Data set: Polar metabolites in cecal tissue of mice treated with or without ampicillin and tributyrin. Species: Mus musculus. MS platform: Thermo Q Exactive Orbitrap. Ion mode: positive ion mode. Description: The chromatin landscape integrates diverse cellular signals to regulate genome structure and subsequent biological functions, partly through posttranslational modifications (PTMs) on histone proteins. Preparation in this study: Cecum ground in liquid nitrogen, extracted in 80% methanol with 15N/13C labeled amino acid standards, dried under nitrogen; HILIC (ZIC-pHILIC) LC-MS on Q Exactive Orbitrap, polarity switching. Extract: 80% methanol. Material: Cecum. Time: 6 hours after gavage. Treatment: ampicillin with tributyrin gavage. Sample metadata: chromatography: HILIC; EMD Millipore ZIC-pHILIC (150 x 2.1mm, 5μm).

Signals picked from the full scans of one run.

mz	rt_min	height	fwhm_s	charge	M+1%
557.069	7.56	8.2e4	17	-	-
138.055	7.58	1.4e5	19	-	-
257.113	7.61	2.0e5	15	-	-
310.147	7.61	2.0e5	17	1	14
228.196	7.61	1.5e5	32	-	-
105.066	7.61	1.3e5	15	-	-
328.152	7.61	1.2e5	13	-	-
152.047	7.61	1.0e5	17	-	-
309.151	7.61	9.3e4	17	-	-
400.269	7.61	8.0e4	15	-	-
157.097	7.61	6.4e4	15	-	-
168.065	7.61	5.9e4	23	-	-
556.282	7.62	2.2e5	9	1	29
777.391	7.62	1.2e5	11	1	29
196.133	7.64	4.3e5	23	1	14
267.174	7.64	2.1e5	17	-	-
209.118	7.64	1.9e5	21	-	-
181.053	7.64	1.8e5	17	-	-
146.980	7.64	1.6e5	30	-	-
83.085	7.64	1.4e5	11	-	-
128.070	7.64	1.3e5	30	-	-
244.191	7.64	1.1e5	30	-	-
411.216	7.64	9.0e4	23	-	-
202.107	7.64	8.1e4	34	-	-
101.040	7.64	7.7e4	9	-	-
256.166	7.64	7.0e4	23	-	-
98.060	7.64	6.9e4	23	-	-
415.193	7.64	6.7e4	13	-	-
158.081	7.64	6.4e4	26	-	-
740.221	7.65	2.2e5	11	1	36
244.098	7.67	4.6e5	21	-	-
433.204	7.67	1.9e5	13	-	-
140.038	7.67	1.9e5	15	-	-
433.134	7.67	1.2e5	17	1	27
55.054	7.67	1.1e5	15	-	-
155.107	7.67	8.4e4	32	-	-
284.151	7.67	7.6e4	13	-	-
267.125	7.67	6.6e4	9	-	-
654.310	7.68	1.1e5	13	1	33
681.359	7.68	8.0e4	11	1	31
460.249	7.68	7.6e4	28	1	32
834.438	7.68	7.4e4	13	1	46
146.118	7.71	3.7e5	19	1	8
138.055	7.71	2.0e5	15	-	-
72.974	7.71	1.4e5	6	-	-
465.206	7.71	6.8e5	15	1	21
481.180	7.71	2.6e5	15	1	25
702.288	7.71	2.6e5	13	1	33
463.222	7.71	1.3e5	13	1	21
767.396	7.71	1.2e5	13	1	38
654.243	7.71	8.0e4	13	1	26
519.205	7.71	6.2e4	19	1	24
153.139	7.74	6.7e5	21	1	9
260.072	7.74	4.7e5	21	1	8
126.066	7.74	4.7e5	15	1	6
114.091	7.74	3.3e5	13	-	-
392.221	7.74	2.2e5	19	-	-
233.113	7.74	1.9e5	21	-	-
254.140	7.74	1.7e5	13	-	-
169.133	7.74	1.1e5	21	-	-
240.142	7.74	1.0e5	26	-	-
237.114	7.74	1.0e5	11	-	-
185.128	7.74	1.0e5	28	-	-
195.088	7.74	8.5e4	23	-	-
168.096	7.74	7.8e4	61	-	-
327.175	7.74	6.6e4	15	-	-
676.294	7.74	4.0e5	19	1	32
242.113	7.77	2.0e5	17	-	-
184.118	7.77	1.8e5	13	-	-
314.092	7.77	1.5e5	15	-	-
137.081	7.77	7.3e4	9	-	-
245.101	7.77	6.2e4	17	-	-
617.234	7.77	2.3e5	15	1	35
455.185	7.77	7.1e4	19	1	22
146.027	7.80	4.8e5	13	1	7
208.118	7.80	1.2e5	19	-	-
150.034	7.80	8.3e4	13	-	-
88.050	7.80	6.1e4	25	-	-
387.181	7.80	5.7e4	11	-	-
455.116	7.81	1.0e5	23	1	35
90.091	7.83	5.8e5	67	-	-
114.091	7.83	4.9e5	31	-	-
189.073	7.83	3.8e5	13	1	6
135.101	7.83	2.4e5	44	-	-
143.118	7.83	1.4e5	27	-	-
90.055	7.86	7.0e5	32	-	-
209.102	7.86	3.1e5	13	1	8
276.181	7.86	2.4e5	15	1	15
271.092	7.86	6.6e4	13	-	-
174.149	7.90	5.4e5	21	1	13
215.139	7.90	2.5e5	40	1	13
120.102	7.90	2.0e5	19	-	-
129.102	7.90	1.8e5	25	-	-
207.113	7.90	8.9e4	19	-	-
226.128	7.90	7.4e4	15	-	-
171.185	7.90	7.3e4	44	-	-
247.075	7.90	6.5e4	21	-	-
231.084	7.96	1.4e5	15	-	-
72.974	7.99	1.7e5	14	-	-
62.043	8.02	5.7e5	25	-	-
62.037	8.02	4.0e5	23	-	-
173.128	8.02	2.1e5	29	1	11
253.093	8.02	1.7e5	17	-	-
113.034	8.02	9.0e4	17	-	-
58.065	8.02	6.3e4	8	-	-
569.292	8.03	1.5e5	17	1	28
102.066	8.06	6.1e5	25	-	-
291.049	8.06	3.6e5	15	1	12
275.075	8.06	2.8e5	15	1	14
139.098	8.06	2.8e5	25	-	-
527.161	8.06	1.0e5	12	1	23
505.179	8.06	7.1e4	13	1	18
356.155	8.09	1.7e5	19	-	-
325.139	8.09	6.4e4	13	-	-
127.123	8.12	1.9e5	19	-	-
361.110	8.12	8.3e4	15	-	-
377.084	8.12	8.1e4	17	-	-
695.378	8.16	1.5e5	25	1	40
100.076	8.19	4.1e5	8	-	-
72.974	8.22	1.8e5	8	-	-
90.055	8.25	6.8e5	15	-	-
105.074	8.25	2.7e5	15	-	-
139.098	8.25	2.4e5	71	-	-
226.082	8.25	1.8e5	13	-	-
231.134	8.25	9.4e4	19	-	-
144.048	8.25	9.2e4	82	-	-
58.065	8.25	8.9e4	12	-	-
124.039	8.25	8.5e4	27	-	-
168.066	8.25	6.4e4	8	-	-
163.133	8.28	3.1e5	63	-	-
236.151	8.28	8.8e4	23	-	-
115.086	8.28	7.8e4	23	-	-
253.118	8.28	6.8e4	21	-	-
102.055	8.28	6.5e4	11	-	-
213.087	8.28	6.1e4	11	-	-
485.119	8.29	1.2e5	19	1	25
156.102	8.31	2.0e5	21	-	-
140.082	8.31	9.1e4	169	-	-
216.066	8.31	8.4e4	46	-	-
370.115	8.31	6.1e4	11	-	-
72.975	8.34	4.5e5	11	-	-
172.116	8.34	3.3e5	181	-	-
200.054	8.34	3.1e5	17	-	-
307.151	8.34	2.9e5	23	-	-
182.104	8.34	2.7e5	19	-	-
219.134	8.34	2.1e5	35	-	-
174.112	8.34	1.3e5	31	-	-
89.079	8.34	1.1e5	56	-	-
60.081	8.34	9.7e4	36	-	-
55.029	8.34	9.2e4	8	-	-
332.186	8.34	7.9e4	15	-	-
188.092	8.34	7.8e4	31	-	-
197.128	8.34	6.9e4	15	-	-
126.055	8.34	6.7e4	53	-	-
274.081	8.34	6.4e4	13	-	-
67.029	8.34	6.2e4	10	-	-
131.118	8.34	6.1e4	15	-	-
178.072	8.38	3.7e5	15	-	-
112.087	8.38	1.6e5	175	-	-
226.119	8.38	1.4e5	17	-	-
169.061	8.38	1.4e5	21	-	-
98.071	8.38	9.5e4	97	-	-
154.072	8.38	9.0e4	8	-	-
175.999	8.38	8.6e4	17	-	-
224.114	8.38	8.6e4	11	-	-
160.025	8.38	8.4e4	19	-	-
97.076	8.38	7.5e4	17	-	-
119.035	8.38	6.7e4	10	-	-
128.107	8.38	6.3e4	40	-	-
611.267	8.38	1.9e5	17	1	30
780.388	8.38	1.5e5	21	1	40
531.310	8.38	6.9e4	17	1	32
90.091	8.41	6.5e5	36	-	-
137.098	8.41	9.1e4	8	-	-
256.165	8.41	8.7e4	42	-	-
117.102	8.41	8.3e4	52	-	-
269.161	8.41	7.5e4	35	-	-
278.223	8.41	7.3e4	48	-	-
408.186	8.41	6.3e4	21	-	-
178.086	8.41	6.0e4	13	-	-
241.106	8.41	6.0e4	10	-	-
308.155	8.41	5.7e4	11	-	-
104.107	8.44	6.2e5	8	-	-
217.118	8.44	3.4e5	19	-	-
170.081	8.44	2.3e5	29	-	-
311.040	8.44	1.9e5	19	-	-
58.065	8.44	1.5e5	11	-	-
203.102	8.44	1.3e5	17	-	-
242.158	8.44	1.2e5	52	-	-
218.102	8.44	1.1e5	29	-	-
142.086	8.44	8.4e4	46	-	-
311.160	8.44	7.9e4	19	-	-
257.149	8.44	6.4e4	27	-	-
110.071	8.44	5.8e4	27	-	-
661.139	8.45	9.9e4	15	1	33
736.188	8.45	5.7e4	17	1	37
194.118	8.47	2.6e5	57	-	-
228.196	8.47	1.2e5	57	-	-
259.129	8.47	1.0e5	15	-	-
225.123	8.47	1.0e5	17	-	-
